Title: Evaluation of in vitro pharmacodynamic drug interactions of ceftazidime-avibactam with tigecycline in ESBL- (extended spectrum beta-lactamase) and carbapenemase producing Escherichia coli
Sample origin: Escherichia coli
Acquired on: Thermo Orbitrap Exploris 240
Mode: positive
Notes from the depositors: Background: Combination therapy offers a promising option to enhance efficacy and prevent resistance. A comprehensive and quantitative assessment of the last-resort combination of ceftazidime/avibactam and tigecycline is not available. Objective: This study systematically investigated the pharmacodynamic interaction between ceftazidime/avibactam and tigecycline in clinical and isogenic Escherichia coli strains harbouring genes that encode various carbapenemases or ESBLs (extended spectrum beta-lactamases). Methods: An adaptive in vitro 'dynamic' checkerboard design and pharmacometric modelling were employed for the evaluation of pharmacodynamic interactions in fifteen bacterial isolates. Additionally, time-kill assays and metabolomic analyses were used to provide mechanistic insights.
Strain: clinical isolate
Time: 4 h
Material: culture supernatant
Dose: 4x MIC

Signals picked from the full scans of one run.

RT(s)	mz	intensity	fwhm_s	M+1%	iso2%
457	445.2209	9.1e5	7	25	-
457	473.2271	8.4e5	6	-	-
457	146.0811	6.7e5	5	-	-
457	439.2429	5.8e5	5	-	-
458	164.0916	9.7e5	4	-	-
458	254.1610	6.8e5	4	-	-
458	212.8422	5.9e5	8	-	-
459	265.0350	1.1e6	6	-	-
460	411.2366	8.1e5	5	-	-
460	338.1709	6.8e5	6	-	-
460	244.2131	6.8e5	6	-	-
460	313.1634	6.0e5	5	-	-
461	275.2075	4.1e6	24	-	-
461	509.2116	2.3e6	4	20	-
461	404.1693	1.3e6	5	-	-
461	328.1266	1.0e6	5	-	-
461	433.2193	9.2e5	6	-	-
461	592.2483	8.4e5	4	-	-
461	225.1708	8.0e5	4	-	-
461	376.1266	6.9e5	5	-	-
461	452.1902	6.3e5	4	-	-
461	521.2480	5.8e5	4	-	-
461	317.0886	5.3e5	3	-	-
461	233.1494	5.8e6	6	11	-
461	289.0616	2.3e6	4	-	-
461	454.3020	1.9e6	7	25	-
461	500.3550	1.4e6	5	26	-
461	427.2548	1.4e6	5	22	-
461	471.2558	1.1e6	6	22	-
461	144.1018	6.3e5	12	-	-
461	226.1185	6.1e5	4	-	-
461	371.2287	6.1e5	6	-	-
462	150.0582	6.1e6	9	-	-
462	303.2024	2.0e6	6	12	-
462	571.2650	1.7e6	6	26	-
462	190.0531	9.3e5	5	-	-
462	233.0953	8.8e5	5	-	-
464	447.2447	1.2e6	6	23	-
464	373.2080	7.1e5	6	20	-
465	225.0981	5.0e6	8	9	-
465	173.1283	2.9e6	7	11	-
465	143.0814	1.2e6	7	-	-
466	120.0806	2.5e6	31	-	-
466	201.1233	1.9e6	8	12	-
466	300.2028	1.3e6	7	14	-
466	215.1269	7.8e5	6	-	-
466	740.3926	7.0e5	10	33	-
466	155.0814	5.9e5	5	-	-
467	554.2925	1.4e6	12	28	-
467	277.0850	1.0e6	7	11	-
467	173.0919	9.2e5	7	-	-
468	272.1967	2.4e6	11	16	-
468	400.2078	1.5e6	9	24	25
468	199.1076	1.2e6	7	13	-
468	555.3858	9.5e5	13	-	-
469	150.0582	6.5e6	17	-	-
469	246.1447	1.5e6	5	-	-
469	259.1531	1.0e6	5	-	-
469	74.0599	8.8e5	6	-	-
469	721.3869	7.1e5	15	-	-
469	452.1903	5.3e5	6	-	-
469	304.1865	5.2e5	5	-	-
469	286.1759	5.0e5	10	-	-
470	570.3240	3.7e6	8	30	-
470	359.2651	2.6e6	11	18	-
470	364.1978	1.2e6	6	25	-
470	129.1021	7.7e5	7	-	-
470	406.2166	7.4e5	13	21	-
470	157.0970	6.1e5	5	-	-
471	341.1818	2.4e6	6	17	-
471	424.2077	7.0e5	6	22	-
472	230.1498	4.9e6	6	10	-
472	222.0760	4.0e6	6	12	-
472	302.1709	1.4e6	6	18	-
472	271.1531	5.2e5	5	-	-
473	276.2108	5.4e5	25	-	-
473	483.2922	5.4e6	8	22	4
473	90.0548	1.3e6	6	-	-
473	412.1826	7.3e5	5	-	-
473	778.4081	7.1e5	17	-	-
473	398.1687	6.1e5	6	-	-
474	428.2137	2.8e6	6	19	-
474	213.1597	1.0e6	7	12	-
474	719.4177	9.8e5	6	30	-
474	462.1981	9.5e5	6	30	-
474	546.3130	9.2e5	5	18	-
474	461.2603	7.1e5	6	-	-
474	148.0967	6.0e5	8	-	-
474	384.2241	5.1e5	6	-	-
474	185.1647	5.1e5	6	-	-
475	305.1341	8.5e5	9	20	-
475	143.1178	7.6e5	6	-	-
475	116.0673	6.3e5	4	-	-
475	260.1603	5.1e5	8	-	-
475	440.2136	5.1e5	6	20	-
476	405.2131	3.9e6	13	-	-
476	352.1536	6.3e5	12	-	-
477	879.4558	1.3e6	11	50	17
477	598.3302	1.1e6	10	28	-
477	320.1814	8.9e5	8	12	-
477	227.6548	7.8e5	20	-	-
478	674.3499	6.8e5	11	40	-
478	378.1692	5.5e5	6	-	-
479	277.1181	3.1e6	6	16	-
479	357.2131	2.8e6	10	17	-
479	535.2506	1.8e6	15	29	-
479	332.1813	5.4e5	5	-	-
480	175.1076	6.4e6	6	6	-
480	290.1708	2.4e6	6	10	-
480	129.1021	1.3e6	6	-	-
480	424.2076	1.0e6	4	-	-
480	447.2447	6.0e5	5	-	-
481	217.0818	4.2e6	4	-	-
481	344.1813	3.2e6	14	-	-
482	385.1239	2.3e6	5	15	-
482	341.1340	1.2e6	5	15	-
482	259.0923	6.7e5	6	-	-
483	74.0599	1.0e6	19	-	-
483	285.0467	8.0e5	10	-	-
483	267.1008	7.3e5	11	18	-
483	340.0469	6.9e5	11	-	-
483	713.0658	6.0e5	10	-	-
483	711.0688	6.0e5	10	-	-
483	715.0629	5.4e5	10	-	-
483	283.0497	5.1e5	10	-	-
484	201.1233	1.4e6	10	11	-
484	338.0499	8.6e5	10	-	-
485	345.1846	5.1e5	16	-	-
486	148.0967	5.1e5	7	-	-
486	305.1341	5.3e6	6	13	-
486	263.1387	2.2e6	13	19	-
486	186.1236	2.0e6	3	-	-
486	292.1289	7.2e5	9	25	-
486	182.0480	5.4e5	5	-	-
487	189.1232	5.2e6	6	-	-
487	277.0850	3.6e6	7	12	4
487	146.0810	9.3e5	9	-	-
487	229.1181	7.6e5	10	11	12
488	257.1494	2.9e6	11	11	-
488	258.1082	1.4e6	6	17	-
488	185.0919	1.2e6	7	10	-
488	197.1283	6.3e5	13	-	-
488	187.1032	5.5e5	6	-	-
488	247.1109	5.4e5	12	-	-
488	281.1492	5.2e5	10	18	-
489	253.1181	2.5e6	7	13	-
489	359.2650	8.4e5	7	-	-
489	447.2447	6.2e5	7	24	-
490	269.1606	5.0e6	6	13	-
490	174.0872	3.5e6	7	5	9
490	230.1497	3.3e6	8	11	-
490	169.0970	1.6e6	6	8	-
490	267.1085	1.5e6	6	-	-
490	245.0766	1.1e6	4	-	-
490	148.0603	9.7e5	9	-	-
490	199.1075	9.5e5	8	-	-
490	531.2767	9.4e5	6	22	-
490	336.1586	8.3e5	5	-	-
490	320.1813	8.2e5	7	-	-
490	400.2076	7.5e5	7	-	-
490	582.2873	7.4e5	5	-	-
490	207.0796	6.5e5	5	-	-
490	322.1393	5.8e5	6	24	-
490	527.2817	5.3e5	6	24	-
490	452.2136	5.1e5	5	-	-
491	72.0806	5.7e6	6	-	-
491	118.0861	5.4e6	4	-	-
491	166.0861	5.2e6	4	-	-
491	130.0497	3.0e6	9	6	-
491	213.0868	1.6e6	5	-	-
491	401.2867	1.1e6	6	20	-
491	211.1439	9.5e5	12	-	-
491	225.1232	9.3e5	11	-	-
491	291.0972	8.7e5	3	-	-
491	291.1336	8.3e5	11	-	-
491	410.2031	8.2e5	4	-	-
491	241.1545	7.3e5	14	-	-
491	239.1389	7.1e5	11	-	-
491	171.0763	7.0e5	6	-	-
491	227.1389	6.9e5	18	-	-
491	127.0500	5.3e5	10	-	-
491	291.1699	5.0e5	11	-	-
492	283.1261	9.7e5	4	-	-
492	211.1068	6.7e5	8	-	-
493	265.1157	6.8e5	5	-	-
494	174.0136	5.4e6	5	5	-
494	162.9976	2.7e6	5	-	-
494	309.9884	2.4e6	6	8	-
494	252.9670	1.9e6	5	-	-
494	279.1312	1.2e6	5	-	-
494	320.9542	7.2e5	4	-	-
494	242.0010	7.1e5	5	-	-
494	445.9632	6.9e5	6	-	-
494	388.9417	6.4e5	4	-	-
494	377.9759	5.8e5	6	-	-
495	160.0343	3.1e6	4	-	-
495	684.8017	1.1e6	8	-	-
495	818.7795	9.0e5	7	-	-
495	210.0500	5.5e5	9	-	-
495	194.0221	5.2e5	9	-	-
496	770.8496	2.5e6	6	16	-
496	626.8430	1.4e6	7	13	-
496	820.7765	5.3e5	7	-	-
497	634.8752	5.8e6	7	12	4
497	352.8973	5.7e6	8	5	32
497	624.8464	4.6e6	7	-	-
497	702.8623	3.9e6	6	14	5
497	692.8336	3.3e6	7	13	31
497	294.9386	2.4e6	7	5	-
497	760.8209	2.4e6	7	13	30
497	838.8368	1.8e6	6	12	-
497	162.0500	1.3e6	8	-	-
497	296.0090	1.2e6	8	-	-
497	886.7666	5.8e5	7	-	-
498	556.8592	5.4e6	7	9	34
498	160.0343	3.2e6	5	7	-
498	828.8081	1.5e6	7	19	38
498	750.7921	1.3e6	8	12	62
498	284.9098	7.1e5	10	-	-
498	134.0187	6.6e5	8	-	-
498	298.0247	6.3e5	7	-	-
498	312.0404	6.1e5	7	-	-
498	896.7956	5.4e5	6	25	26
498	614.8176	2.4e6	8	-	-
498	682.8048	2.0e6	8	-	-
498	176.0656	1.6e6	9	6	-
498	616.8144	1.5e6	8	-	-
499	82.9447	4.8e6	9	-	-
499	478.8432	2.6e6	10	7	62
499	546.8305	2.4e6	9	-	-
499	548.8273	1.6e6	9	9	14
499	463.0649	7.3e5	6	-	-
499	740.7633	5.9e5	9	-	-
500	410.8559	4.0e6	10	5	63
500	327.0900	2.0e6	6	11	-
500	342.8684	1.7e6	7	-	-
500	538.7987	1.4e6	5	5	32
500	470.8114	1.3e6	6	-	-
500	536.8016	1.3e6	7	-	-
500	395.0775	1.2e6	6	14	-
500	604.7888	1.1e6	6	9	82
500	344.8655	9.4e5	13	-	-
500	672.7761	8.7e5	9	-	-
500	594.7601	7.5e5	6	-	-
500	664.7445	7.4e5	5	-	-
500	674.7729	7.1e5	9	-	-
500	732.7316	6.0e5	4	-	-
500	742.7604	5.6e5	9	-	-
501	305.1081	3.5e6	7	12	-
501	400.8271	2.2e6	7	-	-
501	402.8242	2.1e6	7	-	-
501	468.8145	1.4e6	7	-	-
501	460.7827	1.1e6	6	-	-
501	528.7698	9.6e5	7	-	-
501	518.7411	9.1e5	6	-	-
501	445.2505	9.0e5	5	19	-
501	334.8368	8.3e5	7	-	-
501	596.7569	8.1e5	7	-	-
501	458.7857	8.0e5	7	-	-
501	526.7730	7.8e5	6	-	-
501	423.2688	7.6e5	6	-	-
501	586.7284	7.4e5	6	-	-
501	404.8212	6.7e5	7	-	-
501	479.2348	6.2e5	5	27	-
501	457.2531	5.8e5	6	20	-
501	654.7156	5.3e5	6	-	-
502	206.8937	2.3e6	7	-	-
502	392.7954	1.5e6	7	-	-
502	390.7984	1.3e6	7	-	-
502	385.0487	9.9e5	7	14	38
502	450.7539	7.7e5	7	-	-
502	196.8649	7.4e5	7	-	-
502	363.0668	7.3e5	7	-	-
502	394.7924	7.2e5	7	-	-
502	382.7666	6.9e5	7	-	-
502	332.8396	6.2e5	7	-	-
502	322.8108	5.9e5	7	-	-
502	452.7510	5.5e5	7	-	-
502	508.7124	5.4e5	6	-	-
502	576.6994	5.4e5	5	-	-
503	208.8908	1.5e6	7	-	-
503	432.6934	9.8e5	7	-	-
503	256.8206	9.8e5	7	-	-
503	314.7791	9.3e5	7	-	-
503	324.8079	8.8e5	7	-	-
503	440.7252	8.0e5	7	-	-
503	254.8235	7.1e5	7	-	-
503	442.7222	6.4e5	7	-	-
503	316.7762	6.1e5	7	-	-
503	312.7821	5.5e5	7	-	-
503	490.6519	5.3e5	7	-	-
503	252.1317	5.2e5	7	-	-
503	498.6836	5.2e5	6	-	-
503	434.6904	5.1e5	6	-	-
504	430.6964	9.3e5	7	-	-
504	198.8620	7.2e5	7	-	-
505	166.0861	3.3e6	6	-	-
506	230.1497	3.1e6	12	10	-
506	242.1498	7.8e5	9	13	-
507	104.0705	1.2e6	18	-	-
508	72.0806	4.0e6	6	-	-
508	435.2711	7.2e5	9	26	-
509	263.0977	1.6e6	12	10	-
509	164.9203	1.5e6	12	-	-
509	313.1244	1.1e6	7	15	-
509	247.1082	6.1e5	5	-	-
509	331.0849	5.1e5	7	-	-
510	320.1190	8.2e5	11	11	-
510	261.0456	7.5e5	6	-	-
510	291.0925	7.3e5	7	8	-
510	142.9384	7.2e5	17	-	-
510	297.1893	6.6e5	8	-	-
510	352.1534	5.1e5	6	17	-
511	150.0581	3.5e6	13	-	-
511	401.1769	7.5e5	7	-	-
512	118.0861	6.3e6	13	6	-
512	379.1950	2.1e6	6	18	-
512	219.0714	8.4e5	7	-	-
512	129.1021	6.0e5	6	-	-
513	276.1551	3.0e6	7	11	-
513	298.1370	2.4e6	9	13	-
513	403.1755	1.1e6	7	19	-
513	201.1232	1.1e6	10	12	-
513	173.1283	1.0e6	6	9	-
513	351.1660	8.8e5	6	14	-
513	194.1022	6.6e5	7	-	-
513	364.1977	6.1e5	9	21	-
513	400.2077	5.4e5	6	22	-
514	120.0806	1.4e6	16	-	-
514	228.1705	5.4e5	103	-	-
515	166.0861	5.4e6	11	-	-
515	72.0806	5.0e6	7	-	-
516	291.1425	5.8e6	8	12	-
516	289.0905	1.0e6	10	15	-
517	275.2075	2.4e6	36	-	-
517	268.1266	7.3e5	6	-	-
517	436.1799	6.5e5	9	-	-
517	317.1816	6.4e5	7	-	-
517	325.1479	5.3e5	6	-	-
518	317.1104	1.3e6	5	21	-
518	458.3333	9.5e5	9	25	-
518	116.0685	7.6e5	11	-	-
518	703.3374	5.0e5	9	-	-
519	120.0806	1.8e6	5	-	-
519	547.1059	6.6e5	11	24	-
519	197.1283	5.1e5	10	-	-
520	188.1109	5.5e6	6	4	-
520	132.0654	2.4e6	5	-	-
520	277.1179	6.0e5	6	-	-
522	401.2868	4.1e6	11	17	-
522	459.2557	1.1e6	8	20	-
522	227.6548	5.3e5	20	-	-
522	610.3187	5.1e5	15	-	-
523	269.1680	1.1e6	16	-	-
523	296.1354	7.5e5	6	23	-
523	72.0806	6.5e6	18	-	-
523	445.2290	7.8e5	16	28	-
523	110.0704	5.0e5	15	-	-
524	237.0902	4.6e6	8	8	6
524	270.1577	2.1e6	11	-	-
524	276.1373	1.2e6	10	10	-
524	447.2444	5.5e5	7	29	-
525	223.1552	6.3e5	11	13	-
526	391.2371	6.0e5	9	19	-
527	90.0548	4.5e6	4	-	-
527	150.0582	4.4e6	26	-	-
527	364.1612	2.0e6	10	20	-
528	346.1969	9.6e5	9	-	-
528	115.0865	7.4e5	33	-	-
528	246.1445	6.8e5	18	-	-
529	332.1813	2.0e6	6	16	-
529	86.0599	1.1e6	8	-	-
529	354.1632	1.0e6	6	17	-
529	268.1266	8.9e5	6	-	-
529	257.1495	6.4e5	31	-	-
529	282.1421	6.3e5	8	-	-
530	260.1603	3.1e6	6	13	-
530	366.1631	2.2e6	5	14	-
530	424.2075	7.7e5	5	22	-
531	393.1801	2.8e6	7	15	6
531	269.1106	1.6e6	7	14	-
531	197.0895	1.3e6	6	-	-
531	415.1620	1.3e6	10	16	-
531	339.1659	1.2e6	22	18	-
531	431.2497	8.2e5	7	25	-
531	216.1341	7.1e5	9	-	-
531	651.3565	5.5e5	14	-	-
531	145.0970	5.4e5	7	-	-
532	414.1981	3.2e6	19	21	-
532	370.2083	1.2e6	11	17	-
532	285.1668	1.1e6	7	14	-
532	289.1868	9.0e5	13	-	-
532	245.1376	6.8e5	7	-	-
532	192.0865	6.4e5	10	-	-
534	159.1127	1.3e6	14	-	-
534	233.1494	5.6e5	37	-	-
535	317.1817	8.1e5	10	-	-
535	263.1387	7.5e5	34	-	-
535	227.1001	2.3e6	9	10	-
535	182.0810	9.1e5	35	-	-
